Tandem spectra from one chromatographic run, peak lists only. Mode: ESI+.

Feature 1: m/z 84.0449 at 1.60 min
84.0448/100, 56.0501/23, 72.0283/2, 60.9583/1

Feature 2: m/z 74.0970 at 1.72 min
74.0969/100, 56.0502/25, 57.0342/8, 57.0705/3, 58.0659/2, 59.0736/1

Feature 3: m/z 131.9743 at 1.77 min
122.0193/100, 99.0036/61, 97.0079/14, 86.0969/8, 78.9976/6, 90.9035/5, 104.0088/4, 80.9931/4, 60.9871/3

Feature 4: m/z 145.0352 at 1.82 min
121.9662/100, 122.0193/52, 62.9297/41, 103.9558/16, 97.0079/7, 84.9601/6, 99.0443/3, 78.9975/3

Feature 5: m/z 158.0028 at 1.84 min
125.0025/100, 97.0079/70, 106.9921/69, 78.9975/26, 111.9684/12, 74.0242/6, 112.0758/4, 113.0599/4, 129.9788/3, 70.9423/3

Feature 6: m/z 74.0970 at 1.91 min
74.0969/100, 56.0502/25, 57.0342/10, 57.0706/2, 58.0659/1, 59.0736/1

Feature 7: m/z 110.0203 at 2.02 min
87.0044/100, 77.9991/10, 96.0096/9, 72.9376/7, 82.0655/7, 69.0452/3

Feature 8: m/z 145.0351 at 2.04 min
121.9662/100, 62.9297/45, 103.9558/18, 122.0192/9

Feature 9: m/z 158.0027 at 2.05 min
125.0025/100, 97.0079/69, 106.9921/67, 78.9975/26, 74.0241/4, 112.0758/4, 113.0597/4, 130.0078/4

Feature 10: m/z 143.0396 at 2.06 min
120.0236/100, 97.0079/34, 78.9975/16, 102.0134/11, 138.0340/8, 97.0650/7, 114.9645/6, 60.9871/4, 72.9377/4, 125.0233/4, 90.9478/4, 83.0495/3, 113.9639/3

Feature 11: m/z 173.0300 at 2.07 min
122.0193/100, 150.0140/93, 132.0035/39, 99.0035/33, 149.9403/18, 90.9036/16, 131.9298/9, 149.9610/7, 104.0089/5, 97.0079/4, 80.9931/4

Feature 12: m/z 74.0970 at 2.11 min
74.0969/100, 56.0502/22, 57.0342/8, 57.0706/2, 58.0658/1, 59.0735/1

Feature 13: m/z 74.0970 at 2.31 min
74.0969/100, 56.0502/20, 57.0342/7, 57.0705/2

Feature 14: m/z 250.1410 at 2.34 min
250.1407/100, 226.9225/14, 224.9275/10, 203.9381/7, 101.0600/7, 226.9530/4, 198.9274/2, 208.9434/2, 185.9268/2, 227.0342/2, 196.9321/2, 227.0555/1, 180.1139/1, 98.0980/1

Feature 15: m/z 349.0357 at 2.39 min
349.0349/100, 326.0420/31, 173.0578/8, 245.1023/7, 325.0357/2, 91.0483/2, 52.9970/1

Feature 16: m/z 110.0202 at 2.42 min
87.0044/100, 96.0096/12, 77.9991/10, 72.9376/4

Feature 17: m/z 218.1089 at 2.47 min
218.1084/100, 203.0852/57, 202.0774/8

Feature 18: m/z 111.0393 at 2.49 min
88.0046/100, 97.0098/59, 87.0043/13, 94.0291/4, 93.0701/4, 55.0549/4, 99.0130/3

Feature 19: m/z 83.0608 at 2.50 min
83.0608/100, 55.0550/22, 66.9062/3, 55.0186/3, 72.1024/3

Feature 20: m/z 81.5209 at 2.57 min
79.0547/100, 54.0346/47, 56.9655/32, 53.0392/17

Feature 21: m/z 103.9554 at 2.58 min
62.9297/100, 58.0658/15, 97.0078/4, 60.0814/4, 60.9583/4

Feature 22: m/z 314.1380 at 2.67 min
268.0955/100, 286.1060/25, 212.1063/24, 184.1116/14

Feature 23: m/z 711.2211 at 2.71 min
398.0903/100, 316.0847/65, 416.1002/22, 334.0948/17, 298.0738/14, 370.0599/9, 439.1175/8, 339.1005/8, 276.0905/5, 70.0657/4, 292.0843/4, 328.0844/4, 84.0813/3

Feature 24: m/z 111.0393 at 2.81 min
88.0046/100, 97.0098/59, 87.0043/14, 99.0135/6

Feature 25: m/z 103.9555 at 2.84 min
62.9297/100, 58.0657/6, 60.0814/4

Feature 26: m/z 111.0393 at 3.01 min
88.0046/100, 97.0098/63, 87.0046/9, 70.0743/8, 70.0656/6

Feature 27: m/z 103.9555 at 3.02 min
62.9297/100, 60.0814/6, 58.0657/6, 103.9557/4

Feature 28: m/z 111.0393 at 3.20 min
88.0046/100, 97.0098/50, 87.0044/6, 70.0657/5, 106.0149/4, 78.9994/4, 99.0134/4

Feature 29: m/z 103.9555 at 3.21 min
62.9297/100, 60.0814/6, 58.0658/6

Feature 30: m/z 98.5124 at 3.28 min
70.0657/100, 57.0454/75, 56.0502/26, 71.0496/21

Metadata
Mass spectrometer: q-exactive plus
This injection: run type: standard
Title: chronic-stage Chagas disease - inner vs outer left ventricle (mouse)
